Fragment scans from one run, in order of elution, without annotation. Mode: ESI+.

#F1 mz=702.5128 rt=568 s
121.0993 | 15; 124.9928 | 11; 125.1025 | 10; 149.1249 | 16; 184.0654 | 100; 217.1435 | 9; 262.2464 | 9; 265.2457 | 9; 266.2724 | 15; 271.1011 | 10; 282.2586 | 13; 313.2607 | 24; 314.2632 | 12; 339.2766 | 77; 340.2760 | 26; 364.2466 | 12; 485.2124 | 10; 563.4989 | 16

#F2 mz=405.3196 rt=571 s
155.0347 | 13; 184.0663 | 100; 192.9483 | 11; 228.0401 | 14; 233.1501 | 16; 258.8426 | 11; 262.2482 | 18; 262.2757 | 13; 264.2593 | 79; 265.2593 | 12; 266.2566 | 12; 270.8135 | 11; 360.3043 | 13; 361.3101 | 11; 388.3033 | 11; 403.2974 | 20; 403.3500 | 15; 405.3148 | 60

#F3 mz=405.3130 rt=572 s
99.0405 | 14; 124.9944 | 24; 135.1147 | 13; 141.0838 | 11; 155.0094 | 11; 156.1312 | 12; 174.9802 | 11; 184.0631 | 100; 185.0655 | 13; 233.1453 | 18; 262.2359 | 10; 264.2565 | 66; 265.2576 | 16; 295.1775 | 14; 360.3118 | 11; 380.9663 | 11; 403.2959 | 13; 405.3071 | 39

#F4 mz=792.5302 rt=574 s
124.9935 | 4; 149.1267 | 7; 184.0655 | 100; 185.0683 | 16; 186.0701 | 8; 265.2425 | 7; 266.2414 | 4; 267.2587 | 6; 339.2697 | 14; 341.2902 | 12; 352.2675 | 8; 604.5096 | 5; 605.5236 | 87; 606.5274 | 49; 607.5297 | 12; 655.5284 | 5; 788.5655 | 4; 789.5919 | 6

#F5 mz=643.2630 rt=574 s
123.1136 | 17; 132.0433 | 9; 136.0150 | 10; 153.0947 | 9; 160.8264 | 11; 184.0676 | 14; 232.9366 | 9; 259.0461 | 9; 265.1052 | 10; 271.1983 | 9; 321.2061 | 12; 342.1995 | 9; 353.1747 | 13; 363.2063 | 9; 393.1588 | 14; 396.2301 | 11; 640.8771 | 9; 643.2651 | 100

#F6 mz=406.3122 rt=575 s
116.9662 | 10; 139.0031 | 8; 139.0617 | 8; 173.0019 | 9; 177.8193 | 9; 184.0662 | 100; 185.0710 | 9; 186.0741 | 8; 252.0967 | 9; 261.8787 | 10; 264.2558 | 44; 264.2967 | 11; 265.2643 | 20; 267.1253 | 8; 282.0279 | 8; 331.2032 | 12; 360.3126 | 10; 361.3132 | 10

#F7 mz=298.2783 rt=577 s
93.0576 | 2; 102.0794 | 10; 103.0649 | 4; 103.0859 | 3; 116.0936 | 7; 127.1010 | 3; 135.1033 | 4; 141.0479 | 3; 144.1209 | 5; 169.0611 | 2; 201.1718 | 2; 210.8682 | 3; 224.1846 | 3; 270.2595 | 2; 280.9435 | 3; 281.2701 | 3; 289.7975 | 2; 298.2787 | 100

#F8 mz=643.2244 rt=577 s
111.0408 | 3; 184.0523 | 4; 185.0745 | 3; 215.8999 | 3; 234.0127 | 3; 327.1933 | 4; 335.2649 | 3; 354.1538 | 3; 355.1633 | 4; 362.9986 | 3; 375.2142 | 3; 391.1089 | 3; 393.1259 | 3; 407.3131 | 3; 556.7204 | 3; 622.2452 | 4; 623.2394 | 5; 643.2236 | 100

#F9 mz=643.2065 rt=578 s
120.0325 | 2; 177.0702 | 3; 184.0485 | 8; 232.0704 | 2; 266.1280 | 2; 301.1000 | 2; 302.8795 | 2; 311.2629 | 3; 331.8904 | 2; 375.1181 | 3; 379.2572 | 2; 391.1122 | 3; 434.0909 | 2; 450.2820 | 2; 451.2230 | 2; 621.2125 | 4; 623.2281 | 6; 643.2076 | 100

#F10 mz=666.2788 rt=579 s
138.0446 | 3; 184.0497 | 16; 250.2317 | 4; 264.2329 | 8; 282.2422 | 5; 283.1522 | 3; 305.1217 | 3; 324.1401 | 3; 327.1351 | 4; 349.1384 | 4; 355.1892 | 3; 433.1029 | 8; 565.1768 | 12; 613.2094 | 3; 621.2278 | 100; 621.9478 | 10; 622.2325 | 40; 623.2307 | 7

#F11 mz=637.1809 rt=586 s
147.0883 | 12; 189.1271 | 3; 238.9985 | 7; 336.9571 | 37; 337.9612 | 6; 393.0102 | 48; 394.0124 | 8; 469.0278 | 9; 525.0784 | 54; 526.0818 | 14; 527.0809 | 5; 581.1296 | 100; 582.1324 | 36; 583.1341 | 7; 637.1815 | 39

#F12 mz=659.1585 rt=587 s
124.9758 | 1; 147.0844 | 2; 184.0373 | 10; 204.0480 | 2; 337.9557 | 1; 391.0850 | 1; 393.0081 | 2; 469.0224 | 2; 581.1362 | 2; 582.1297 | 4; 583.1313 | 5; 584.1481 | 2; 604.4724 | 1; 637.1826 | 1; 638.1886 | 2; 639.1912 | 4; 640.1838 | 5; 659.1587 | 100

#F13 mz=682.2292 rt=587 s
184.0399 | 11; 336.9590 | 19; 393.0135 | 30; 394.0122 | 14; 525.0801 | 18; 526.0809 | 24; 527.0753 | 10; 581.1306 | 72; 582.1322 | 100; 583.1351 | 32; 584.1328 | 12; 621.1796 | 10; 622.1952 | 13; 637.1780 | 48; 638.1864 | 80; 639.1870 | 44; 643.1656 | 16; 682.2382 | 9

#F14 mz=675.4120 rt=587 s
147.0872 | 4; 184.0370 | 100; 185.0388 | 9; 336.9589 | 10; 393.0109 | 12; 469.0269 | 4; 525.0771 | 19; 526.0776 | 4; 581.1302 | 65; 582.1332 | 9; 637.1811 | 38; 638.1841 | 7

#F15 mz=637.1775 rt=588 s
147.0871 | 11; 238.9984 | 6; 295.0500 | 3; 336.9555 | 41; 337.9587 | 5; 393.0067 | 38; 394.0085 | 8; 469.0209 | 8; 525.0734 | 37; 526.0764 | 13; 581.1253 | 100; 582.1271 | 28; 583.1304 | 6; 637.1751 | 29

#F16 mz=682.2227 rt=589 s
147.0869 | 11; 184.0342 | 12; 238.9988 | 9; 336.9544 | 21; 337.9602 | 10; 393.0071 | 25; 394.0087 | 16; 470.0253 | 7; 525.0709 | 31; 526.0745 | 29; 527.0787 | 11; 581.1229 | 55; 582.1258 | 100; 583.1260 | 41; 637.1776 | 45; 638.1791 | 86; 639.1777 | 29; 640.1833 | 7

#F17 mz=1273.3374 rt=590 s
525.0716 | 4; 581.1226 | 38; 582.1249 | 13; 637.1734 | 100; 638.1764 | 33; 639.1783 | 8

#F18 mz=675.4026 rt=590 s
184.0352 | 100; 185.0378 | 7; 336.9541 | 8; 393.0029 | 12; 469.0197 | 4; 525.0709 | 14; 526.0739 | 3; 581.1218 | 54; 582.1265 | 11; 637.1730 | 37; 638.1749 | 6

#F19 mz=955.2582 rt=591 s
336.9543 | 6; 393.0054 | 7; 525.0700 | 13; 526.0746 | 5; 581.1222 | 63; 582.1252 | 25; 583.1269 | 5; 637.1722 | 100; 638.1751 | 41; 639.1740 | 9; 640.1868 | 3; 659.1405 | 3

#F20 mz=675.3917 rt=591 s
124.9718 | 3; 184.0323 | 100; 185.0355 | 7; 336.9473 | 8; 392.9969 | 12; 525.0621 | 12; 581.1117 | 41; 582.1151 | 7; 637.1611 | 26; 638.1619 | 4

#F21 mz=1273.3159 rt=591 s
525.0633 | 5; 581.1118 | 40; 582.1143 | 12; 583.1171 | 4; 637.1624 | 100; 638.1650 | 38; 639.1677 | 9

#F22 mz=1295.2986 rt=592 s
184.0338 | 3; 581.1107 | 6; 637.1608 | 37; 638.1648 | 16; 639.1664 | 6; 659.1397 | 100; 660.1415 | 40; 661.1446 | 12

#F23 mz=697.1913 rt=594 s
147.0835 | 6; 184.0345 | 7; 336.9538 | 5; 393.0034 | 8; 469.0182 | 3; 525.0674 | 10; 526.0698 | 3; 581.1204 | 34; 582.1187 | 13; 583.1273 | 5; 637.1718 | 27; 638.1786 | 11; 659.1475 | 100; 660.1496 | 19; 677.1575 | 4

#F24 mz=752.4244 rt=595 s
109.0794 | 15; 114.0727 | 33; 118.0657 | 25; 133.0783 | 16; 184.0416 | 100; 185.0436 | 17; 203.1418 | 20; 294.2610 | 20; 307.2462 | 17; 339.2280 | 16; 361.2091 | 66; 362.2145 | 25; 363.2247 | 16; 389.2295 | 16; 392.2145 | 31; 393.2259 | 16; 581.1328 | 26; 637.2011 | 19

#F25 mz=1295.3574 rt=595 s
184.0402 | 5; 581.1341 | 7; 637.1924 | 25; 638.1924 | 12; 639.1998 | 5; 659.1712 | 100; 660.1747 | 38; 661.1729 | 12

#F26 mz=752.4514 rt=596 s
93.0573 | 12; 114.0755 | 25; 118.0696 | 16; 123.0271 | 11; 131.0679 | 11; 133.0856 | 11; 184.0467 | 100; 185.0519 | 18; 203.1496 | 29; 307.2615 | 15; 361.2227 | 80; 389.2434 | 14; 392.2340 | 15; 495.3589 | 11; 581.1536 | 16; 611.4533 | 15; 613.4623 | 17; 637.2072 | 11

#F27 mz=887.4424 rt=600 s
95.0732 | 10; 123.1004 | 10; 129.0471 | 10; 184.0483 | 29; 186.1049 | 10; 203.1478 | 17; 251.0944 | 12; 267.2269 | 13; 282.9787 | 28; 287.1999 | 10; 341.2569 | 81; 342.2594 | 22; 395.2515 | 16; 605.4662 | 10; 625.4409 | 10; 627.4477 | 100; 628.4484 | 60; 629.4505 | 24

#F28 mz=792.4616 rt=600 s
109.0878 | 4; 124.9815 | 3; 184.0485 | 100; 185.0511 | 16; 265.2163 | 5; 267.2311 | 4; 339.2426 | 4; 341.2603 | 5; 352.2369 | 5; 354.2571 | 3; 604.4506 | 5; 605.4675 | 53; 606.4691 | 27; 607.4739 | 7; 789.5110 | 4

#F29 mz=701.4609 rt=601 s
124.9824 | 4; 184.0478 | 100; 185.0509 | 9; 186.0538 | 3; 339.2413 | 10; 659.1942 | 68; 660.1982 | 29; 661.2033 | 14

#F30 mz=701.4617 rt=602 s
184.0479 | 100; 185.0521 | 6; 659.1960 | 38; 660.1974 | 19; 661.2064 | 4

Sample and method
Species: Homo sapiens
Acquired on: maXis
Study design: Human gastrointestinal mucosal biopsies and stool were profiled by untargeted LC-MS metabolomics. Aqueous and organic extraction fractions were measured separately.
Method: organic extract, maXis
Material: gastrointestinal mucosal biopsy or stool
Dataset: Human dataset
Accession: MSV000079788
